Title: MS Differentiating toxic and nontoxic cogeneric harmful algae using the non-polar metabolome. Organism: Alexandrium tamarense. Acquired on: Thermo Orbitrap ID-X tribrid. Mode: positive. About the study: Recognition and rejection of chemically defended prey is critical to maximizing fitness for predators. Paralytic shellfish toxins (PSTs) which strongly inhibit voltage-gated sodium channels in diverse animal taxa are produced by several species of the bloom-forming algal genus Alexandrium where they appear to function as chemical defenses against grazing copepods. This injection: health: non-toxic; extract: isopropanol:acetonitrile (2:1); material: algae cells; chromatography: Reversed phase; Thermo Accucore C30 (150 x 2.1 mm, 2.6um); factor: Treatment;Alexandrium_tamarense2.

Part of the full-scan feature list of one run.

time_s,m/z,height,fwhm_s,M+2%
183,772.551,1.1e6,3,-
183,1526.099,6.5e5,3,-
183,727.493,6.2e5,4,-
184,802.583,3.9e6,5,16
184,909.679,2.6e6,4,20
184,367.336,1.4e6,3,-
184,904.724,1.3e6,5,31
184,589.446,1.0e6,6,-
184,983.570,8.6e5,4,-
184,639.483,9.7e5,4,-
184,742.583,7.5e5,4,-
185,687.481,9.2e5,2,-
185,660.505,8.3e5,3,-
185,682.526,2.2e6,7,-
185,338.342,1.9e6,6,-
185,758.557,1.7e6,4,-
185,646.504,1.6e6,9,-
185,793.486,1.4e6,4,-
185,868.570,1.4e6,3,-
185,675.676,1.3e6,3,-
185,1066.652,1.0e6,4,-
185,751.491,1.0e6,3,-
185,651.460,9.9e5,6,-
185,752.604,9.7e5,6,-
185,766.620,8.5e5,4,-
185,790.537,8.4e5,4,-
185,667.455,7.1e5,7,-
185,796.572,7.1e5,4,-
186,708.562,3.2e6,4,38
186,724.534,2.6e6,3,-
186,882.667,1.1e6,6,-
186,784.513,1.3e6,4,-
186,713.518,1.0e6,4,-
186,822.609,7.2e5,3,-
186,835.476,6.4e5,4,-
186,636.483,6.1e5,4,-
186,857.610,6.1e5,4,-
187,635.467,2.8e6,4,-
187,840.543,1.3e6,4,18
187,333.242,1.1e6,3,-
187,688.494,1.1e6,3,-
187,841.557,6.8e5,3,-
187,797.520,5.9e5,4,-
188,1616.015,3.0e6,3,58
188,1439.022,1.0e6,3,69
188,774.610,7.5e5,4,-
188,898.640,7.4e5,4,-
188,622.423,6.8e5,2,-
188,691.534,6.3e5,6,-
188,672.520,6.2e5,9,-
188,647.508,6.0e5,7,-
188,670.468,2.8e6,3,9
188,740.546,1.2e6,4,-
188,884.625,1.0e6,4,-
188,698.499,9.2e5,5,-
188,692.489,8.7e5,4,-
188,808.573,6.7e5,3,-
189,958.571,9.1e5,4,-
189,610.447,4.9e6,4,9
189,826.546,1.8e6,4,18
189,1579.021,1.1e6,2,47
190,686.557,4.2e6,3,12
190,832.593,2.2e6,7,12
190,587.410,2.1e6,3,-
190,1028.631,8.5e5,4,-
190,843.502,6.9e5,4,-
190,566.499,6.4e5,3,-
190,605.420,3.5e6,3,8
190,876.656,2.9e6,5,17
190,331.227,1.6e6,4,-
190,616.515,1.3e6,3,-
190,1386.921,9.5e5,3,62
190,730.583,8.3e5,3,-
190,810.540,7.8e5,4,-
190,582.546,6.8e5,7,-
191,888.635,4.4e6,3,17
191,870.588,2.0e6,4,-
191,598.447,1.4e6,4,-
191,787.464,1.3e6,4,12
191,812.604,1.3e6,4,-
191,844.630,1.2e6,5,-
191,799.553,1.0e6,3,-
191,1231.815,1.0e6,4,37
191,478.389,8.9e5,6,-
191,714.531,8.2e5,4,-
191,649.458,7.5e5,4,-
191,831.618,6.8e5,7,-
191,664.536,2.4e6,3,28
191,841.579,1.4e6,6,-
191,638.499,1.3e6,3,-
191,620.489,1.1e6,7,-
191,624.483,1.1e6,4,-
191,797.555,8.6e5,3,-
191,674.536,7.8e5,6,-
191,436.342,6.9e5,3,-
191,770.557,6.1e5,10,-
192,818.578,2.8e6,2,12
192,814.583,2.2e6,4,-
192,611.467,1.3e6,4,-
192,649.504,1.1e6,5,-
192,642.473,9.7e5,12,-
192,622.504,9.0e5,5,-
192,670.504,9.0e5,7,-
192,860.625,8.4e5,8,-
192,738.515,8.4e5,4,-
192,848.604,7.0e5,5,-
192,954.615,1.1e6,5,-
192,1116.668,6.1e5,5,-
193,1021.592,1.4e6,4,-
194,728.567,2.8e6,4,-
195,856.558,1.3e6,3,-
195,857.561,1.2e6,2,-
195,173.448,1.1e6,8,-
195,784.557,8.1e5,3,-
195,1871.205,6.4e5,2,-
195,788.604,2.0e6,4,-
195,904.599,1.2e6,3,-
195,838.619,1.1e6,4,-
196,1644.169,2.1e6,3,62
196,858.540,1.3e6,4,-
196,810.529,1.0e6,5,-
197,297.279,1.1e6,3,-
197,868.672,8.0e5,4,-
197,710.497,6.4e5,4,-
197,674.520,3.6e6,4,10
197,1544.137,3.1e6,3,72
197,368.389,2.1e6,4,-
197,746.557,1.8e6,4,-
198,1425.006,4.8e6,3,38
198,465.514,2.2e6,6,-
198,620.510,2.1e6,4,-
198,845.518,2.1e6,5,-
198,653.441,1.0e6,5,-
198,1595.101,9.8e5,3,56
198,778.714,6.1e5,3,-
198,868.594,6.0e5,3,-
199,607.436,4.0e6,4,11
199,612.462,3.4e6,4,-
199,1400.982,2.0e6,3,34
199,808.524,1.1e6,4,-
199,698.499,3.2e6,4,-
199,754.562,1.6e6,4,-
199,716.546,6.7e5,6,-
200,740.546,3.7e6,4,10
200,589.425,2.1e6,4,-
200,333.242,1.6e6,4,-
200,600.462,1.5e6,3,-
200,173.449,8.5e5,3,-
200,570.452,8.2e5,3,-
200,331.227,8.0e5,4,-
200,716.567,3.7e6,4,11
200,640.515,2.1e6,5,11
200,804.599,1.8e6,4,13
200,1235.846,1.7e6,3,32
200,636.462,1.6e6,3,-
200,816.598,1.5e6,4,-
200,830.614,1.4e6,8,-
200,645.392,1.3e6,3,-
200,762.531,9.0e5,4,-
200,636.520,7.0e5,2,-
200,760.573,6.3e5,3,-
201,740.531,2.4e6,3,-
201,736.513,2.3e6,4,12
201,684.541,1.3e6,6,-
201,648.520,8.4e5,3,-
201,823.568,6.4e5,4,-
201,547.472,6.0e5,4,-
201,534.452,2.2e6,4,-
201,903.667,1.8e6,3,-
201,821.518,1.2e6,4,19
201,548.467,1.2e6,5,-
201,645.470,1.1e6,3,-
201,668.546,1.0e6,4,-
202,447.347,4.8e6,9,-
202,492.405,3.7e6,5,7
202,824.646,1.7e6,4,10
202,436.342,7.3e5,9,-
202,590.445,2.3e6,4,8
202,712.572,1.4e6,6,8
202,469.329,1.3e6,7,-
202,754.619,1.1e6,6,-
202,836.604,8.1e5,4,-
202,652.551,7.3e5,7,-
202,768.635,6.7e5,4,-
204,806.541,5.1e6,4,12
204,843.755,3.9e6,6,17
204,470.504,1.7e6,5,-
205,419.397,2.6e6,4,-
205,815.805,2.2e6,3,15
205,859.539,1.8e6,4,13
205,441.453,1.6e6,5,-
205,865.579,1.6e6,4,-
205,574.447,7.4e5,6,-
205,1212.213,7.4e5,3,36
205,589.483,6.7e5,8,-
205,442.473,3.4e6,5,-
205,798.588,2.0e6,14,-
205,880.928,1.1e6,4,16
205,865.737,1.1e6,4,19
205,748.572,1.0e6,6,-
